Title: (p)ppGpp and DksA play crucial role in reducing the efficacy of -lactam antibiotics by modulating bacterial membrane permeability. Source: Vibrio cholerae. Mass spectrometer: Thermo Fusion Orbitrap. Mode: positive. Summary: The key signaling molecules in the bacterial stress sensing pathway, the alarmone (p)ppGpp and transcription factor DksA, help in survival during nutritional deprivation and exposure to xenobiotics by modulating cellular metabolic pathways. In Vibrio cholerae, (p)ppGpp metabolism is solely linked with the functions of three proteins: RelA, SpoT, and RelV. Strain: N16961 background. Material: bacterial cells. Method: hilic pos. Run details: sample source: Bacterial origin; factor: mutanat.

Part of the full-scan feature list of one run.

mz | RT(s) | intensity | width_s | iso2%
689.0713 | 382 | 8.3e3 | 7 | -
465.9926 | 382 | 7.9e3 | 21 | -
395.0713 | 382 | 7.6e3 | 12 | -
200.0319 | 382 | 7.1e3 | 7 | -
329.0049 | 382 | 6.2e3 | 41 | -
284.2949 | 382 | 5.6e3 | 51 | -
252.1442 | 382 | 5.1e3 | 14 | -
377.2630 | 382 | 4.6e3 | 46 | -
168.0768 | 384 | 5.2e4 | 9 | -
274.1762 | 384 | 4.9e4 | 7 | -
198.0526 | 384 | 4.3e4 | 7 | -
428.0368 | 384 | 3.0e4 | 35 | -
145.1336 | 384 | 2.9e4 | 9 | -
113.0711 | 384 | 1.5e4 | 7 | -
554.8848 | 384 | 1.3e4 | 9 | -
229.1295 | 384 | 9.8e3 | 7 | -
131.0815 | 384 | 9.4e3 | 27 | -
668.8359 | 384 | 8.7e3 | 9 | -
115.0867 | 384 | 8.1e3 | 11 | -
99.1170 | 384 | 6.7e3 | 48 | -
521.9801 | 384 | 6.7e3 | 11 | -
120.0557 | 384 | 6.1e3 | 7 | -
260.1969 | 384 | 5.7e3 | 11 | -
205.0642 | 384 | 5.5e3 | 14 | -
259.2387 | 384 | 5.1e3 | 12 | -
171.1129 | 384 | 4.7e3 | 12 | -
176.8941 | 386 | 2.6e4 | 27 | -
198.0849 | 386 | 1.9e4 | 7 | -
252.0147 | 386 | 1.6e4 | 9 | -
506.7826 | 386 | 1.4e4 | 11 | -
110.0714 | 386 | 1.4e4 | 12 | -
349.9916 | 386 | 1.3e4 | 7 | -
690.8174 | 386 | 8.1e3 | 11 | -
490.8087 | 386 | 7.3e3 | 14 | -
128.0820 | 386 | 4.5e3 | 11 | -
291.1300 | 387 | 5.3e4 | 7 | -
500.1755 | 387 | 4.4e4 | 7 | -
111.0554 | 387 | 3.3e4 | 34 | -
544.7386 | 387 | 2.9e4 | 12 | -
528.7647 | 387 | 2.1e4 | 14 | -
